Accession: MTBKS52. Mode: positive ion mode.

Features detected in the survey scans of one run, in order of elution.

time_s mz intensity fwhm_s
317 355.121 6.1e0 4
318 1530.317 2.8e1 3
318 531.104 7.1e0 3
318 522.257 4.3e1 5
318 332.087 1.3e1 4
318 428.041 5.4e0 5
319 546.065 1.9e1 2
319 831.216 8.1e0 3
319 112.020 2.0e1 12
319 956.255 1.8e1 3
319 115.968 1.0e1 6
320 201.022 2.0e1 5
320 143.965 1.2e1 7
320 139.992 1.2e1 4
320 114.972 9.8e0 4
320 184.991 4.1e0 5
321 185.998 1.3e1 7
322 139.023 4.9e0 7
322 129.964 4.1e0 4
323 107.069 5.8e0 5
324 130.972 4.3e1 30
324 128.955 3.8e1 8
324 837.291 7.1e0 3
324 835.283 2.1e1 5
324 139.967 7.6e0 3
326 155.005 3.5e1 13
327 158.007 1.2e1 3
328 112.019 1.7e1 8
328 114.974 9.7e0 12
328 149.957 8.1e0 6
328 126.958 4.1e0 6
328 660.198 9.5e0 4
328 111.522 7.1e0 7
329 186.964 2.5e1 4
329 130.016 6.3e0 7
330 744.237 2.3e1 5
330 745.229 2.1e1 3
330 191.111 7.6e0 4
331 128.959 3.7e1 5
331 772.214 2.3e1 4
331 113.014 6.1e0 5
331 714.217 2.6e1 3
332 211.140 1.7e1 4
332 111.021 4.2e1 5
332 115.967 1.4e1 7
332 159.962 8.1e0 4
333 111.986 1.9e1 9
333 187.963 5.1e0 3
334 111.992 3.1e1 5
334 102.094 2.5e1 23
335 182.989 2.7e1 5
335 328.312 1.5e1 4
335 186.964 3.0e1 7
336 100.512 1.2e1 6
336 149.031 8.3e0 5
336 285.174 7.1e0 4
337 128.956 4.3e1 12
337 155.008 3.5e1 6
337 159.980 7.1e0 3
337 139.025 5.0e0 4
338 207.077 7.3e0 5
338 303.901 6.1e0 4
339 172.008 8.1e0 6
341 331.083 5.1e0 4
342 113.025 7.1e0 5
343 100.509 9.1e0 3
343 149.029 5.1e0 3
345 128.960 4.4e1 7
345 112.019 2.2e1 12
345 182.992 1.9e1 5
345 186.968 3.2e1 5
346 110.022 1.9e1 15
346 492.137 7.1e0 6
347 100.512 1.4e1 9
347 331.218 1.2e1 2
347 169.985 1.0e1 4
348 579.144 4.2e1 5
348 115.969 1.3e1 25
348 185.987 1.3e1 6
348 139.969 9.6e0 6
349 149.958 6.1e0 3
349 111.525 8.1e0 3
350 186.971 2.6e1 5
350 219.111 1.8e1 2
351 355.134 4.1e0 6
352 110.026 1.7e1 5
352 171.158 1.1e1 3
353 237.964 4.2e1 4
353 329.995 3.1e1 3
353 209.967 4.2e0 3
354 139.044 3.8e1 3
354 112.022 2.5e1 11
354 493.137 8.6e0 3
354 477.154 5.1e0 4
354 121.035 1.9e1 4
355 111.987 1.9e1 4
355 527.161 1.3e1 5
355 143.968 9.1e0 5
355 195.146 6.1e0 6
356 114.977 1.2e1 5
357 100.515 1.3e1 2
358 130.012 7.1e0 4
358 258.892 4.1e0 4
360 149.955 1.0e1 3
360 155.007 4.4e1 4
360 102.096 3.6e1 39
360 112.020 2.6e1 4
360 166.000 5.1e0 5
361 211.143 2.7e1 3
361 139.986 1.8e1 11
361 158.011 1.8e1 6
363 169.983 1.7e1 5
363 331.092 1.3e1 5
364 659.213 4.3e1 5
364 660.194 1.2e1 5
364 776.223 1.1e1 4
364 117.936 6.1e0 3
364 142.967 9.8e0 8
364 113.023 7.4e0 8
365 182.986 2.4e1 5
365 671.207 2.2e1 3
365 185.993 2.0e1 8
366 630.164 6.1e0 3
367 201.016 2.8e1 6
367 629.146 1.8e1 2
367 149.961 1.1e1 6
367 130.014 7.1e0 5
367 143.051 4.1e0 5
367 158.005 1.8e1 4
367 159.970 1.1e1 4
369 110.023 1.9e1 17
369 111.986 1.7e1 8
369 100.512 1.6e1 14
369 145.934 1.2e1 7
369 211.138 8.1e0 4
370 130.010 8.1e0 6
370 186.964 3.4e1 8
371 125.968 5.1e0 2
371 155.006 4.1e1 16
371 201.019 3.5e1 5
371 659.222 9.8e0 2
372 823.354 2.8e1 5
372 112.518 5.1e0 4
373 110.025 2.0e1 11
374 661.280 5.1e0 5
374 112.960 8.1e0 6
375 186.969 2.8e1 4
375 331.091 1.1e1 5
375 527.161 5.1e0 3
376 287.064 3.4e1 3
376 690.217 2.0e1 5
376 509.157 1.8e1 5
376 182.990 3.4e1 10
376 145.944 9.1e0 4
376 243.898 4.1e0 4
377 179.147 2.5e1 3
377 197.156 1.5e1 4
378 714.306 1.3e1 5
379 113.020 8.1e0 4
379 895.309 7.1e0 5
379 463.298 5.1e0 5
380 457.128 3.2e1 4
380 669.195 1.4e1 5
381 457.116 2.3e1 4
381 114.976 9.8e0 8
381 102.021 6.7e0 8
382 478.149 2.1e1 3
382 100.510 1.2e1 8
382 117.944 8.1e0 3
383 115.970 1.7e1 6
383 139.966 5.1e0 4
384 110.020 2.1e1 5
384 171.994 1.0e1 5
384 185.993 1.9e1 3
384 145.938 1.1e1 8
384 130.006 7.1e0 5
385 169.980 1.5e1 4
385 149.139 1.0e1 3
386 185.996 1.5e1 6
386 284.084 1.3e1 4
386 177.132 1.1e1 3
386 111.525 8.1e0 9
387 142.957 9.4e0 4
388 112.971 1.0e1 4
388 113.022 6.1e0 4
388 100.513 1.5e1 6
389 111.522 1.0e1 5
389 172.001 1.7e1 12
389 241.898 1.2e1 3
390 186.961 2.3e1 7
390 102.010 6.1e0 4
390 145.964 6.1e0 4
392 185.986 2.1e1 3
392 293.210 4.1e0 4
392 139.986 2.5e1 3
392 111.991 2.4e1 6
392 113.016 7.1e0 4
393 201.018 3.2e1 7
394 112.020 3.2e1 9
394 201.014 3.1e1 14
394 169.987 1.4e1 5
394 112.517 8.1e0 3
394 141.004 7.1e0 5
395 236.957 5.1e0 6
396 764.417 9.1e0 5
396 102.032 7.1e0 2
396 112.963 1.0e1 3
397 182.994 2.4e1 5
397 149.957 8.3e0 3
397 113.023 5.1e0 4
398 182.989 3.3e1 6
398 186.967 2.9e1 6
398 115.975 1.6e1 6
398 199.991 5.1e0 5
400 149.969 9.3e0 6
401 139.996 8.6e0 5
402 112.021 3.2e1 11
402 111.987 2.4e1 10
402 126.967 6.1e0 5
402 115.971 1.7e1 4
403 112.963 1.1e1 4
404 128.959 4.3e1 11
404 102.036 8.2e0 5
404 137.979 6.7e0 5
404 112.522 7.1e0 9
405 100.514 2.0e1 8
405 143.969 1.1e1 5
405 142.964 8.2e0 6
408 130.972 4.3e1 15
409 139.990 1.7e1 5
410 241.892 1.5e1 5
410 102.095 2.9e1 6
411 172.002 1.6e1 3
411 111.521 1.0e1 10
411 110.022 2.3e1 23
412 147.970 6.1e0 4
412 111.528 8.1e0 5
412 258.890 7.1e0 5
413 145.930 8.1e0 4
414 143.959 1.1e1 6
414 304.891 4.1e0 7
414 185.992 1.8e1 4
416 182.992 2.9e1 5
416 114.975 1.3e1 3
416 110.026 2.3e1 3
416 112.960 1.1e1 6
417 125.964 5.1e0 4
418 169.980 2.4e1 4
418 599.321 1.8e1 5
418 111.993 1.5e1 4
418 128.031 5.1e0 5
419 130.970 3.9e1 7
419 115.972 1.7e1 6
420 110.022 2.9e1 12
420 182.988 2.8e1 3
421 285.193 8.1e0 4
421 156.971 7.1e0 3
422 186.965 3.7e1 7
422 145.934 8.3e0 8
422 100.013 5.9e0 6
422 127.969 4.1e0 4
422 143.970 1.0e1 4
422 112.964 9.7e0 8
422 165.994 6.1e0 3
423 111.523 1.2e1 6
424 114.977 1.0e1 10
424 102.095 2.5e1 8
425 112.018 3.4e1 4
425 112.519 1.0e1 3
426 143.043 6.1e0 2
427 129.964 4.1e0 5
427 267.078 3.0e1 3
427 257.202 2.9e1 5
427 235.173 2.6e1 3
427 505.356 1.7e1 4
427 236.186 7.1e0 4
428 307.098 3.9e1 6
428 715.393 3.7e1 5
428 177.136 2.6e1 5
428 159.121 2.3e1 6
428 708.389 1.9e1 3
428 681.452 1.4e1 3
428 107.094 5.8e0 5
428 367.194 2.4e1 3
428 133.108 1.5e1 4
428 139.991 1.4e1 6
428 156.968 1.1e1 3
428 766.289 1.0e1 3
428 145.933 7.3e0 5
428 163.040 7.1e0 8
429 111.989 1.9e1 6
430 366.155 1.2e1 5
430 112.970 8.1e0 7
431 112.022 3.2e1 4
431 497.158 2.4e1 7
431 169.986 1.2e1 4
431 171.999 1.2e1 3
431 158.006 1.2e1 4
432 143.969 1.2e1 6
432 133.104 7.1e0 5
433 186.964 2.6e1 6
433 113.020 1.0e1 7
434 182.997 2.5e1 3
434 145.936 1.0e1 4
434 102.094 1.8e1 4
434 249.079 5.1e0 4
435 110.020 2.5e1 6
435 149.958 9.3e0 6
435 117.965 8.1e0 5
436 155.976 5.1e0 6
437 303.896 8.1e0 4
437 111.985 1.7e1 7
438 111.526 9.1e0 6
438 102.036 5.1e0 5
438 145.943 1.1e1 5
438 171.998 1.0e1 2
438 127.980 6.3e0 2
438 100.017 6.1e0 9
438 109.024 5.1e0 2
438 173.012 5.1e0 5
439 125.967 4.1e0 5
439 100.512 2.0e1 8
440 169.986 1.5e1 10
440 142.964 9.1e0 7
440 101.513 5.1e0 11
440 102.095 2.8e1 32
441 529.155 5.6e0 5
442 184.994 1.4e1 4
442 113.021 8.3e0 4
442 130.010 7.4e0 6
442 282.911 4.1e0 4
442 143.965 1.3e1 4
443 182.995 2.7e1 5
443 143.969 1.7e1 8
443 114.978 1.0e1 4
443 145.935 9.4e0 3
443 144.989 5.1e0 7
443 171.997 1.2e1 3
445 117.969 7.1e0 3
446 124.964 4.1e0 5
446 111.985 2.4e1 3
446 115.969 1.6e1 7
447 112.962 1.1e1 5
447 186.966 2.9e1 3
449 323.096 3.7e1 6
449 285.077 1.9e1 3
449 114.972 1.3e1 6
449 287.079 5.1e0 3
450 130.972 4.3e1 11
450 238.072 2.5e1 3
450 169.978 1.5e1 5
450 112.020 3.5e1 27
450 159.973 1.1e1 6
451 149.960 6.1e0 4
452 615.317 1.3e1 6
452 614.322 1.2e1 5
453 213.157 4.3e1 6
453 159.125 3.6e1 5
453 177.135 3.6e1 3
453 376.321 2.8e1 2
453 507.384 2.3e1 4
453 713.411 1.7e1 3
453 167.144 1.5e1 3
453 253.083 1.2e1 4
453 125.099 1.1e1 6
453 150.141 1.8e1 4
453 179.151 1.8e1 3
453 718.448 1.6e1 5
454 612.305 4.4e1 5
454 489.373 9.1e0 3
454 121.111 7.1e0 6
454 111.088 5.6e0 3
454 685.454 1.2e1 5
454 171.105 1.0e1 5
455 131.091 6.1e0 3
455 100.017 6.1e0 3
455 387.175 4.3e1 4
455 389.178 1.9e1 8
455 283.069 1.3e1 3
456 169.982 1.1e1 4
456 113.022 1.1e1 3
456 151.115 9.7e0 6
457 169.986 1.6e1 4
457 115.975 1.4e1 6
457 112.523 1.0e1 3
457 182.994 2.3e1 7
457 185.984 2.1e1 4
457 354.253 1.5e1 5
457 184.994 1.0e1 6
457 114.974 9.1e0 5
457 284.968 5.0e0 5
458 376.314 1.5e1 4
458 602.324 7.8e0 3
458 601.333 4.0e1 5
458 107.089 9.9e0 3
458 151.145 9.1e0 4
458 259.228 8.1e0 5
459 177.137 2.3e1 4
459 119.094 1.9e1 5
459 105.073 1.3e1 5
